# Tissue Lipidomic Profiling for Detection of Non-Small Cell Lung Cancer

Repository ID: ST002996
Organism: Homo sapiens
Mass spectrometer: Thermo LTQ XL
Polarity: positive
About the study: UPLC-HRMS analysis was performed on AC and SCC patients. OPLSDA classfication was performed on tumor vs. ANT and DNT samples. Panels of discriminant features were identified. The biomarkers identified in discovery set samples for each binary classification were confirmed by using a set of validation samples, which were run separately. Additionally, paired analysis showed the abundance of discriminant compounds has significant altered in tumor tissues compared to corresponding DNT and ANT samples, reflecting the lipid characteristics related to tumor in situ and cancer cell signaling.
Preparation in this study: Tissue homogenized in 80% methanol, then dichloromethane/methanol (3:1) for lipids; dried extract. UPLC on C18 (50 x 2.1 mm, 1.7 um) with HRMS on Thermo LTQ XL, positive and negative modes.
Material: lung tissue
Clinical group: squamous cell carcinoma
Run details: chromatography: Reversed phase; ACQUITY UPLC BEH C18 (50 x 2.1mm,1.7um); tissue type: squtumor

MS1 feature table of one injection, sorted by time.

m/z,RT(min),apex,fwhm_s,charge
106.2039,16.13,9.7e5,7,-
162.1124,16.13,8.6e5,71,-
103.4250,16.13,7.2e5,5,-
961.8914,16.13,6.2e5,5,-
832.7742,16.13,5.8e5,20,-
136.0618,16.13,5.3e5,13,-
724.5281,16.15,2.2e6,12,1
106.0925,16.15,2.1e6,6,-
215.1642,16.15,7.7e5,9,-
103.3138,16.17,2.1e6,13,-
992.8621,16.17,6.4e5,10,-
751.6354,16.17,6.0e5,8,-
933.7866,16.19,5.9e6,16,-
860.8060,16.19,3.2e6,9,1
834.7901,16.19,2.9e6,9,1
106.0929,16.19,2.6e6,8,-
106.2044,16.19,1.7e6,9,-
528.3086,16.19,1.2e6,32,-
808.7744,16.19,9.8e5,8,-
809.7777,16.19,8.3e5,7,-
752.6389,16.19,7.7e5,9,-
374.3627,16.19,6.7e5,13,-
628.6026,16.19,6.3e5,9,-
838.7849,16.21,7.9e6,10,1
917.8305,16.21,7.2e6,19,-
916.8320,16.21,7.0e6,12,-
959.8023,16.21,4.9e6,12,1
772.6961,16.21,4.8e6,7,1
969.8607,16.21,3.4e6,16,-
970.8762,16.21,2.8e6,22,-
949.7593,16.21,2.3e6,19,1
975.7754,16.21,1.9e6,13,1
1021.8899,16.21,1.3e6,10,1
108.9835,16.21,1.2e6,12,-
682.4863,16.21,1.1e6,58,-
869.7557,16.21,1.0e6,8,-
109.0949,16.21,9.0e5,10,-
1011.8333,16.21,8.9e5,14,-
962.8508,16.21,8.1e5,12,1
1100.8913,16.21,7.0e5,5,-
985.8173,16.22,2.6e6,10,1
995.8754,16.22,2.3e6,13,1
1084.9145,16.22,1.1e6,12,1
653.5497,16.22,6.2e5,19,-
1032.8908,16.24,5.2e6,15,1
936.8380,16.24,1.6e6,9,1
1001.7918,16.24,1.1e6,12,1
895.7711,16.24,8.1e5,10,-
444.4065,16.24,7.2e5,48,-
871.7591,16.24,6.2e5,8,-
665.5836,16.24,5.6e5,19,-
1110.9278,16.24,5.4e5,7,-
910.8215,16.26,3.5e6,17,1
1058.9012,16.26,2.3e6,15,1
994.8746,16.26,1.6e6,10,-
321.3151,16.26,1.3e6,69,-
604.6026,16.26,5.9e5,10,-
1012.8355,16.26,5.8e5,7,-
631.5656,16.28,3.3e6,17,1
530.3240,16.28,3.0e6,7,1
886.8207,16.28,2.5e6,16,1
103.4259,16.28,2.0e6,6,-
526.2925,16.28,1.8e6,9,1
914.8869,16.28,1.4e6,10,1
776.5572,16.28,8.1e5,8,-
170.1175,16.28,5.6e5,19,-
222.1335,16.28,5.0e5,8,-
935.8018,16.30,6.5e6,15,-
496.3393,16.30,2.0e6,10,1
998.9078,16.30,1.3e6,31,-
946.8774,16.32,5.4e6,13,1
925.7599,16.32,4.6e6,10,1
971.8770,16.32,3.2e6,13,-
103.4263,16.32,3.0e6,8,-
951.7748,16.32,2.8e6,14,1
103.5378,16.32,2.0e6,9,-
938.8532,16.32,1.3e6,19,1
100.7586,16.32,1.2e6,9,-
522.3553,16.32,1.2e6,9,-
100.6455,16.32,8.5e5,10,-
974.9007,16.32,7.1e5,7,-
103.6490,16.32,7.0e5,5,-
101.0862,16.32,5.0e5,7,-
945.8615,16.34,4.8e6,16,-
899.7445,16.34,4.4e6,12,1
100.6472,16.34,3.9e6,9,-
972.8920,16.34,3.2e6,12,-
912.8364,16.34,2.7e6,13,1
217.1072,16.34,6.0e5,12,-
778.5729,16.34,5.6e5,12,-
888.8735,16.34,5.5e5,6,-
579.5347,16.36,6.4e6,9,1
920.8610,16.36,5.3e6,14,1
936.8028,16.36,3.8e6,14,-
106.3168,16.36,1.1e6,16,-
614.3853,16.36,5.8e5,15,-
229.1992,16.36,5.1e5,20,-
502.2924,16.38,7.0e6,10,1
894.8446,16.38,3.8e6,13,1
752.5583,16.38,3.2e6,10,1
106.4283,16.38,7.4e5,14,-
480.3083,16.40,1.8e6,9,-
327.0780,16.40,6.8e5,41,-
873.7292,16.42,2.9e6,14,1
977.7904,16.42,1.1e6,17,1
748.6953,16.42,1.0e6,7,1
722.6799,16.42,9.8e5,6,-
702.5422,16.42,8.7e5,13,-
1029.8217,16.42,6.6e5,8,-
109.3189,16.42,5.2e5,12,-
319.2843,16.42,5.1e5,7,-
361.2735,16.42,5.0e5,7,-
1034.9076,16.44,6.0e6,15,1
836.8054,16.44,4.9e6,7,1
862.8215,16.44,4.1e6,9,1
888.8373,16.44,1.2e6,12,1
841.7601,16.44,1.0e6,8,-
1023.9091,16.44,9.6e5,30,1
867.7761,16.44,8.4e5,9,-
109.2074,16.44,7.4e5,10,-
892.8317,16.46,6.9e6,14,1
918.8474,16.46,6.1e6,16,1
961.8172,16.46,2.7e6,17,1
1060.9194,16.46,2.3e6,21,1
563.5394,16.46,2.2e6,9,1
774.7115,16.46,2.1e6,7,1
810.7899,16.46,1.3e6,7,1
537.5227,16.46,1.2e6,8,-
589.5549,16.46,9.9e5,7,-
1003.8060,16.46,8.2e5,13,1
1039.8660,16.46,6.7e5,14,-
866.8161,16.48,3.8e6,14,1
987.8332,16.48,1.8e6,14,1
1049.9218,16.48,6.5e5,12,-
1112.9437,16.48,6.3e5,16,1
800.7267,16.48,5.4e5,5,-
1013.8491,16.50,1.2e6,12,1
1086.9312,16.50,9.5e5,22,1
879.7416,16.50,7.6e5,30,-
1028.9490,16.50,5.7e5,7,-
103.6492,16.53,9.3e5,6,-
940.8696,16.53,8.3e5,12,1
906.7581,16.53,6.2e5,26,-
612.5556,16.53,5.6e5,21,-
106.5404,16.55,1.2e6,5,-
100.7587,16.55,8.9e5,6,-
780.5899,16.55,8.5e5,9,-
470.4393,16.55,5.0e5,10,-
963.8341,16.57,5.1e6,10,1
989.8495,16.57,2.5e6,15,1
973.8938,16.57,2.4e6,14,-
1000.9238,16.57,2.1e6,10,-
103.6503,16.57,1.9e6,7,-
999.9078,16.57,1.7e6,15,-
1026.9390,16.57,1.3e6,13,-
103.7617,16.57,1.2e6,8,-
1005.8200,16.57,1.1e6,10,1
914.8525,16.57,1.0e6,13,1
106.6523,16.57,8.8e5,9,-
109.5429,16.57,5.1e5,8,-
937.8179,16.59,7.2e6,9,1
911.8023,16.59,6.7e6,9,1
948.8926,16.59,2.7e6,12,1
974.9082,16.59,2.6e6,10,1
927.7754,16.59,2.4e6,8,1
953.7913,16.59,2.2e6,10,1
979.8069,16.59,1.8e6,10,1
100.8712,16.59,1.2e6,8,-
1025.9234,16.59,1.1e6,15,-
633.5814,16.59,8.3e5,16,-
109.4314,16.59,6.6e5,10,-
813.6848,16.59,5.3e5,60,-
100.7597,16.61,1.8e6,7,-
1088.9453,16.61,1.2e6,14,1
922.8774,16.63,2.5e6,12,1
607.5659,16.63,1.4e6,8,-
885.7873,16.65,6.4e6,10,1
901.7603,16.65,2.3e6,10,1
730.5747,16.65,4.9e5,10,-
1036.9235,16.67,6.7e6,14,1
1015.8655,16.67,1.6e6,14,1
1041.8811,16.67,1.2e6,10,1
1051.9389,16.67,5.9e5,22,1
1062.9364,16.69,2.8e6,19,1
1031.8360,16.69,6.8e5,13,-
794.5619,16.69,5.4e5,14,-
1068.9021,16.69,5.3e5,8,-
815.6998,16.69,5.1e5,42,-
864.8372,16.71,2.0e6,7,1
890.8530,16.71,8.0e5,8,-
591.5708,16.71,6.7e5,6,-
407.1661,16.71,6.5e5,27,-
1057.8531,16.71,5.2e5,7,-
838.8215,16.73,7.4e5,5,-
869.7927,16.73,6.4e5,8,1
565.5547,16.73,5.5e5,6,-
896.8545,16.73,5.4e5,14,-
1114.9599,16.75,6.5e5,21,-
965.8502,16.80,5.5e6,10,1
991.8657,16.80,4.1e6,10,1
1017.8811,16.80,1.8e6,14,1
1002.9358,16.80,1.8e6,9,1
1028.9542,16.80,1.5e6,10,1
109.6554,16.80,8.7e5,8,-
109.7669,16.80,6.2e5,9,-
666.4631,16.80,5.0e5,7,-
981.8227,16.82,1.9e6,9,1
1001.9251,16.82,1.7e6,14,-
1007.8372,16.82,1.7e6,10,1
106.8763,16.82,7.4e5,8,-
1054.9700,16.82,7.1e5,15,1
939.8339,16.84,2.6e6,10,1
1090.9617,16.84,1.5e6,14,1
1027.9386,16.84,1.1e6,12,-
976.9205,16.84,9.8e5,13,1
955.8091,16.84,9.0e5,9,1
1116.9736,16.84,7.1e5,15,1
103.8742,16.84,6.2e5,8,-
1033.8515,16.84,5.9e5,14,1
1053.9548,16.84,5.6e5,23,-
1003.0144,16.84,5.4e5,8,1
913.8183,16.88,2.3e6,10,1
929.7909,16.88,7.5e5,7,1
1038.9403,16.90,4.1e6,15,1
1064.9517,16.90,2.8e6,15,1
975.9116,16.90,1.2e6,16,-
794.5613,16.90,5.0e5,38,-
1043.8965,16.92,1.0e6,14,1
1069.9114,16.92,5.1e5,9,1
121.1179,17.00,5.4e5,13,-
1035.8691,17.02,9.0e5,9,1
1056.9866,17.02,7.2e5,10,1
1118.9914,17.02,7.1e5,10,1
1055.9695,17.02,5.5e5,10,-
993.8811,17.06,3.9e6,10,1
1040.9557,17.06,2.8e6,15,1
1019.8969,17.06,2.1e6,9,1
1009.8529,17.06,1.4e6,8,1
1030.9683,17.06,1.2e6,8,1
1092.9769,17.06,1.1e6,12,1
1029.9554,17.06,9.6e5,12,-
109.8793,17.06,7.0e5,9,-
1004.9524,17.06,7.0e5,9,1
1045.9110,17.06,6.3e5,16,-
109.9908,17.06,5.0e5,7,-
1066.9652,17.07,1.3e6,28,1
983.8378,17.07,8.6e5,9,1
967.8655,17.09,2.4e6,9,1
937.8974,17.09,1.3e6,12,1
121.1179,17.13,5.2e5,22,-
977.9289,17.17,5.3e5,16,-
950.9101,17.19,9.1e5,13,1
1042.9725,17.25,2.5e6,9,1
1021.9122,17.25,1.4e6,9,1
1047.9281,17.25,8.1e5,8,1
1016.9571,17.27,4.4e6,9,1
1068.9865,17.27,7.3e5,10,1
995.8957,17.29,1.3e6,9,1
990.9408,17.31,4.3e6,8,1
965.9286,17.31,7.9e5,9,-
1071.0032,17.42,8.8e5,9,1
1044.9881,17.46,1.2e6,9,1
1019.9754,17.50,6.0e5,7,-
121.1190,17.54,6.8e5,7,-
121.1182,17.66,5.9e5,35,-
